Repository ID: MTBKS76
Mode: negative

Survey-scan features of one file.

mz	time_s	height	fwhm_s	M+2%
193.470	287	1.2e4	12	-
250.461	287	1.2e4	11	-
956.848	287	1.1e4	9	-
844.365	287	1.1e4	7	-
760.873	287	1.0e4	11	-
930.850	287	9.9e3	9	92
966.836	287	9.3e3	8	-
646.891	287	9.0e3	16	-
675.390	287	8.4e3	8	-
900.857	287	8.1e3	8	-
852.356	287	7.4e3	5	-
276.954	287	6.9e3	13	-
764.379	287	6.3e3	8	-
492.889	287	6.3e3	15	-
888.856	287	5.9e3	9	-
887.854	287	5.6e3	7	-
843.365	287	5.0e3	7	-
659.894	287	5.0e3	12	-
128.981	287	4.7e3	15	-
575.871	287	4.1e3	15	-
263.931	287	4.0e3	7	-
288.937	289	2.6e4	13	-
745.862	289	2.5e4	8	-
631.881	289	2.4e4	8	-
702.886	289	2.2e4	12	-
602.884	289	2.0e4	9	35
632.878	289	1.9e4	8	-
957.847	289	1.7e4	9	-
860.840	289	1.6e4	7	42
817.869	289	1.6e4	11	51
795.862	289	1.3e4	7	-
858.842	289	1.2e4	7	-
814.870	289	1.1e4	12	-
909.845	289	1.1e4	7	39
859.842	289	1.1e4	8	-
680.880	289	1.0e4	8	-
737.873	289	9.6e3	8	-
973.826	289	8.6e3	8	109
679.882	289	8.2e3	12	-
1071.829	289	7.6e3	5	-
